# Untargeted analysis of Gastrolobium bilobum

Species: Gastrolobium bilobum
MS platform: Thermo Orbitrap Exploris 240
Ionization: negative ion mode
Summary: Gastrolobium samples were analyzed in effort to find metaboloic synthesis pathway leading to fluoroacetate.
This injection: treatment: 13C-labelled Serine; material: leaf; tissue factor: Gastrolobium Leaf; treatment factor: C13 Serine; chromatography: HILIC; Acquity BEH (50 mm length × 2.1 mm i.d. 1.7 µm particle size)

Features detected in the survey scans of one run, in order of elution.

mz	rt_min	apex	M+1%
341.0847	1.37	2.3e5	-
265.8511	1.37	6.7e4	-
261.0252	1.37	4.8e5	15
264.0352	1.37	1.3e5	-
267.0349	1.37	7.7e4	-
162.8934	1.37	5.7e4	-
132.9918	1.37	2.2e5	-
232.9392	1.37	1.6e5	-
349.8672	1.37	1.4e5	-
222.9102	1.37	7.1e4	-
90.0188	1.37	3.2e5	-
441.1975	1.37	8.2e4	-
241.0723	1.37	7.9e4	-
463.0883	1.37	5.5e4	-
324.9492	1.37	5.4e4	-
465.1537	1.38	1.3e5	-
212.8813	1.38	9.3e4	-
215.9367	1.38	5.3e4	-
115.0036	1.38	4.9e4	-
248.0629	1.38	2.1e5	-
140.0102	1.38	1.8e5	-
271.0047	1.38	1.8e5	-
353.0365	1.38	1.1e5	-
159.0439	1.38	7.7e4	-
353.0544	1.38	6.3e4	-
184.8898	1.38	5.0e4	-
210.0409	1.38	9.0e4	-
415.0055	1.38	7.5e4	-
229.8742	1.38	6.1e4	-
145.9309	1.38	6.0e4	-
258.9618	1.38	5.9e4	-
226.0276	1.38	5.0e4	-
321.0266	1.38	1.8e5	-
68.9958	1.38	9.3e4	-
174.9261	1.38	6.9e4	-
186.9340	1.38	5.9e4	-
160.0469	1.38	5.3e4	-
302.9671	1.39	2.4e5	-
97.0043	1.39	2.1e5	-
175.0613	1.39	1.2e5	-
271.9213	1.39	8.9e4	-
191.9321	1.39	6.5e4	-
114.0309	1.39	5.2e5	-
173.9262	1.39	4.7e5	-
158.0339	1.39	3.7e5	-
129.9364	1.39	2.0e5	-
337.0626	1.39	1.5e5	-
225.8973	1.39	1.4e5	-
275.8799	1.39	1.1e5	-
331.9326	1.39	7.2e4	-
257.9134	1.39	5.5e4	-
473.1247	1.39	2.1e5	-
281.9499	1.39	1.6e5	-
202.9286	1.39	1.4e5	-
239.9025	1.39	1.2e5	-
321.9038	1.39	8.1e4	-
369.0004	1.39	6.2e4	-
235.9261	1.39	5.6e5	8
256.9616	1.39	4.0e5	-
285.9085	1.39	1.8e5	-
297.9649	1.39	8.1e4	-
495.1067	1.39	5.2e4	-
271.0296	1.40	5.4e5	11
248.0800	1.40	2.0e5	50
116.9286	1.40	1.7e5	-
188.9331	1.40	1.3e5	-
225.0242	1.40	5.1e5	-
254.9352	1.40	8.0e4	-
256.9329	1.40	7.0e4	-
370.9545	1.40	1.1e5	-
436.9873	1.40	6.2e4	-
240.9980	1.40	1.3e5	-
188.8877	1.40	5.4e4	-
336.8588	1.41	2.8e5	-
335.8910	1.41	1.5e5	-
168.0665	1.41	5.5e4	-
573.2056	1.41	4.9e4	-
344.9790	1.41	9.8e4	-
68.9958	1.41	8.4e4	-
202.0730	1.41	5.9e4	-
325.8623	1.41	5.1e4	-
272.0260	1.41	4.9e4	-
227.0544	1.41	7.6e4	-
515.0859	1.41	5.2e4	-
255.0189	1.41	3.4e5	-
211.0823	1.41	2.7e5	-
529.1538	1.41	2.4e5	20
165.0768	1.41	2.1e5	-
51.2411	1.41	1.4e5	-
340.8366	1.41	1.3e5	-
279.0698	1.41	1.2e5	-
203.0506	1.41	8.9e4	-
53.1289	1.41	8.7e4	-
366.8572	1.41	7.7e4	-
561.0912	1.41	7.3e4	-
549.2021	1.41	5.8e4	-
237.0083	1.41	5.5e4	-
339.8383	1.42	4.2e5	-
201.0535	1.42	2.7e5	-
228.0725	1.42	1.6e5	-
341.8354	1.42	1.5e5	-
253.0314	1.42	1.4e5	-
226.8011	1.42	8.8e4	-
365.1066	1.42	6.2e4	-
159.8787	1.42	5.2e4	-
75.0087	1.42	1.0e5	-
337.8436	1.42	6.9e4	-
439.1821	1.42	6.3e4	-
350.0730	1.42	4.9e4	-
314.1093	1.42	2.7e5	-
297.1191	1.42	2.2e5	-
199.8869	1.42	1.0e5	-
326.9034	1.42	7.4e4	-
178.8151	1.42	5.8e4	-
267.8480	1.42	5.0e4	-
185.8657	1.42	2.1e5	-
155.8742	1.42	2.0e5	-
287.0903	1.42	1.6e5	-
136.9099	1.42	1.0e5	-
224.9087	1.42	7.9e4	-
186.8976	1.42	7.4e4	-
143.8653	1.42	7.2e4	-
316.7390	1.42	6.7e4	-
429.1767	1.42	5.7e4	-
289.0873	1.42	5.7e4	-
153.9000	1.42	5.2e4	-
486.7660	1.42	5.0e4	-
197.8898	1.43	3.2e5	-
216.8769	1.43	3.0e5	-
141.8681	1.43	1.4e5	-
241.8989	1.43	9.9e4	-
128.8781	1.43	7.7e4	-
248.8871	1.43	7.6e4	-
482.7894	1.43	7.0e4	-
326.8302	1.43	6.6e4	-
404.8460	1.43	6.1e4	-
338.8593	1.43	5.6e4	-
197.8522	1.43	5.2e4	-
112.0151	1.43	5.1e4	-
180.8997	1.43	3.3e5	-
207.9186	1.43	1.7e5	-
307.8559	1.43	6.8e4	-
212.8846	1.43	6.5e4	-
170.8708	1.43	3.8e5	-
146.9660	1.43	3.4e5	-
245.9842	1.43	1.8e5	-
421.1650	1.43	1.2e5	29
166.8332	1.43	1.0e5	-
172.8305	1.43	8.4e4	-
298.1227	1.43	6.7e4	-
243.8993	1.43	5.7e4	-
191.8551	1.43	4.0e5	-
170.8333	1.43	1.4e5	-
376.8124	1.43	1.3e5	-
224.8035	1.43	1.1e5	-
255.8223	1.43	9.2e4	-
172.8679	1.44	3.0e5	-
386.8413	1.44	3.0e5	19
258.9159	1.44	2.3e5	-
158.8467	1.44	1.3e5	-
157.8720	1.44	1.2e5	-
126.8810	1.44	1.0e5	-
422.1307	1.44	5.3e4	-
378.8099	1.44	5.2e4	-
182.8967	1.44	1.1e5	-
168.8363	1.44	7.9e4	-
408.8233	1.44	7.0e4	-
236.0412	1.44	6.0e4	-
68.9958	1.45	1.2e5	-
147.0664	1.45	6.3e4	-
171.0663	1.45	2.8e5	-
345.0958	1.45	7.4e4	-
662.1393	1.45	6.9e4	-
355.1247	1.45	6.3e4	-
179.0384	1.45	5.5e4	-
372.1150	1.46	2.2e5	26
69.2409	1.46	2.0e5	-
688.1626	1.46	1.0e5	-
691.1490	1.46	6.7e4	-
159.8868	1.46	6.1e4	-
723.0865	1.46	5.8e4	-
187.8610	1.47	1.5e5	-
175.0248	1.47	8.6e4	-
272.0888	1.47	5.9e4	-
659.1384	1.48	5.9e5	29
175.0612	1.48	2.5e5	-
669.1673	1.48	2.2e5	36
343.1397	1.48	9.7e4	-
385.1141	1.48	8.1e4	-
69.3524	1.48	6.9e4	-
355.1035	1.48	3.7e5	14
98.9067	1.48	1.1e5	-
187.0976	1.48	5.3e4	-
371.1018	1.48	1.9e5	-
388.0920	1.49	4.1e5	20
251.0208	1.49	1.6e5	-
361.0731	1.49	1.6e5	-
215.0392	1.49	7.2e4	-
363.0700	1.49	5.7e4	-
182.9780	1.49	5.1e4	-
290.9223	1.49	7.3e4	-
165.0226	1.49	1.3e5	-
222.9347	1.49	1.3e5	-
205.9324	1.49	8.3e4	-
577.1350	1.49	7.5e4	-
269.0314	1.49	3.4e5	9
263.9380	1.49	6.8e4	-
220.0324	1.49	5.0e4	-
450.1617	1.50	5.8e5	18
261.0004	1.50	1.7e5	-
487.0911	1.50	7.7e4	-
144.9918	1.50	6.9e4	-
197.0287	1.50	6.1e4	-
423.1428	1.50	1.8e5	19
455.1535	1.50	6.1e4	-
174.9029	1.50	5.8e4	-
68.9957	1.50	1.2e5	-
501.1596	1.50	5.6e4	-
204.0877	1.50	1.5e5	-
421.1368	1.50	8.7e4	-
123.9021	1.51	9.6e4	-
142.8967	1.51	5.7e4	-
235.0823	1.51	1.2e5	-
130.0510	1.51	9.9e4	-
373.1170	1.51	6.9e4	-
184.0615	1.51	1.8e5	-
390.1076	1.51	1.3e5	-
287.0087	1.51	1.1e5	-
363.0888	1.51	5.3e4	-
173.0455	1.51	5.3e4	-
94.9808	1.52	3.6e5	-
656.1468	1.52	1.5e5	27
629.1279	1.52	1.3e5	29
449.2030	1.52	1.3e5	-
189.0400	1.52	6.9e4	-
326.8301	1.52	7.1e4	-
267.0722	1.52	6.7e4	-
413.2181	1.52	9.8e4	-
166.0509	1.52	7.0e4	-
188.0353	1.53	2.4e5	-
199.8868	1.53	7.3e4	-
168.9810	1.53	5.4e4	-
589.1556	1.53	5.1e4	-
197.8898	1.53	1.6e5	-
103.0037	1.53	9.5e4	-
201.0349	1.53	6.2e4	-
344.9677	1.53	5.2e4	-
363.0286	1.53	2.1e5	17
68.9957	1.53	1.3e5	-
352.9999	1.53	5.0e4	-
323.0886	1.53	5.9e5	18
181.0176	1.53	3.2e5	-
199.0379	1.53	2.3e5	-
209.0667	1.53	1.6e5	-
93.0206	1.53	1.4e5	-
231.9468	1.53	1.1e5	-
226.0123	1.53	9.4e4	-
342.9706	1.53	8.8e4	-
217.0982	1.53	7.8e4	-
174.8650	1.53	6.3e4	-
418.0992	1.54	2.0e5	-
391.0804	1.54	1.2e5	-
285.9086	1.54	1.1e5	-
231.9436	1.54	9.6e4	-
208.0615	1.54	7.7e4	-
236.8304	1.54	5.8e4	-
178.8153	1.54	5.5e4	-
284.0623	1.54	1.8e5	-
401.1091	1.54	1.4e5	-
180.8996	1.54	3.2e5	-
386.8412	1.54	2.3e5	-
257.0434	1.54	1.9e5	-
245.9843	1.54	1.7e5	-
336.8588	1.54	1.4e5	-
325.0781	1.54	7.1e4	-
316.8744	1.54	5.8e4	-
146.9234	1.54	5.8e4	-
350.0731	1.54	5.4e4	-
214.8800	1.54	3.9e5	-
192.9287	1.54	1.4e5	-
188.8614	1.54	1.1e5	-
408.8230	1.54	8.1e4	-
307.8561	1.54	5.2e4	-
227.0536	1.55	7.5e4	-
239.9030	1.55	6.9e4	-
333.0829	1.55	5.3e4	-
404.8462	1.55	5.2e4	-
191.8551	1.55	3.8e5	-
361.0696	1.55	2.4e5	-
371.0984	1.55	2.2e5	-
388.0886	1.55	1.9e5	20
341.8353	1.55	1.8e5	-
339.8383	1.55	4.9e5	-
216.8770	1.55	1.1e5	-
221.0667	1.55	1.0e5	-
363.0666	1.55	7.1e4	-
330.8072	1.55	5.1e4	-
136.9098	1.55	1.1e5	-
226.8012	1.55	9.1e4	-
207.9186	1.55	7.7e4	-
141.8681	1.56	1.4e5	-
449.2027	1.56	8.3e4	-
472.8335	1.56	7.1e4	-
185.8657	1.56	2.1e5	-
243.1714	1.56	7.0e4	-
327.8592	1.56	6.1e4	-
159.8786	1.56	5.4e4	-
77.0044	1.56	1.4e5	-
325.8622	1.56	1.0e5	-
161.0456	1.56	5.7e4	-
387.1661	1.56	9.0e4	-
138.8602	1.57	2.0e5	-
68.9958	1.57	1.5e5	-
330.0690	1.57	5.8e4	-
388.8416	1.57	5.6e4	-
173.0045	1.57	5.0e4	-
337.8434	1.57	6.9e4	-
85.0295	1.57	5.7e4	-
287.0020	1.57	5.2e4	-
140.9861	1.57	5.0e4	-
362.9698	1.57	3.2e5	-
267.0734	1.57	2.8e5	-
212.9792	1.57	1.4e5	-
197.8522	1.57	6.6e4	-
195.0511	1.57	7.2e4	-
194.9887	1.57	5.8e4	-
249.9423	1.58	1.1e5	-
331.9327	1.58	5.2e4	-
431.1188	1.58	6.6e4	-
509.2242	1.58	6.4e4	-
130.0227	1.58	6.2e4	-
142.9985	1.58	5.5e4	-
161.0092	1.58	9.6e4	-
157.8720	1.58	1.4e5	-
376.8126	1.58	9.5e4	-
340.8375	1.59	1.3e5	-
143.8652	1.59	9.3e4	-
234.7614	1.59	7.9e4	-
280.0463	1.59	2.1e5	-
389.1819	1.59	1.3e5	-
183.9919	1.60	2.6e5	-
147.0663	1.60	1.1e5	-
195.8552	1.60	6.4e4	-
146.9660	1.60	3.0e5	-
335.8910	1.60	1.7e5	-
68.9958	1.60	1.2e5	-
176.8259	1.60	5.3e4	-
262.9762	1.60	5.0e4	-
242.0154	1.60	5.0e4	-
143.9520	1.60	8.3e4	-
191.0561	1.60	6.4e4	-
225.0616	1.60	6.0e4	-
242.0518	1.60	3.1e5	-
311.1137	1.60	2.2e5	-
155.8742	1.60	2.0e5	-
293.0490	1.60	1.3e5	-
347.8327	1.60	7.3e4	-
236.9528	1.60	6.1e4	-
342.8774	1.60	5.8e4	-
172.9579	1.60	4.9e4	-
266.0895	1.61	1.5e5	-
185.9474	1.61	9.8e4	-
93.0079	1.61	5.1e5	-
217.0298	1.61	2.4e5	-
179.0561	1.61	1.4e5	-
182.8967	1.61	1.1e5	-
202.9289	1.61	6.1e4	-
175.0248	1.61	6.9e4	-
197.9632	1.61	5.5e4	-
190.8884	1.61	5.2e4	-
151.0612	1.61	2.1e5	-
214.0569	1.61	1.7e5	-
326.9035	1.61	1.7e5	-
224.8035	1.61	1.6e5	-
273.8911	1.61	1.6e5	-
265.0541	1.61	1.2e5	-
157.9314	1.61	8.3e4	-
175.9418	1.61	8.0e4	-
129.9758	1.61	7.4e4	-
316.8745	1.61	7.1e4	-
230.9406	1.61	7.0e4	-
173.0045	1.61	5.9e4	-
216.0361	1.61	5.6e4	-
184.9928	1.61	5.1e4	-
250.0721	1.62	4.8e5	18
197.0666	1.62	2.8e5	-
202.0740	1.62	7.6e4	-
168.9894	1.62	7.5e4	-
180.9730	1.62	6.0e4	-
240.8709	1.62	5.7e4	-
235.9536	1.62	5.5e4	-
100.9336	1.62	6.0e5	-
98.9719	1.62	8.9e4	-
469.1119	1.62	1.9e5	-
496.1307	1.62	1.2e5	-
479.1407	1.62	1.1e5	-
145.9236	1.62	9.1e4	-
195.9058	1.62	8.2e4	-
485.1248	1.62	7.4e4	-
362.8754	1.62	5.4e4	-
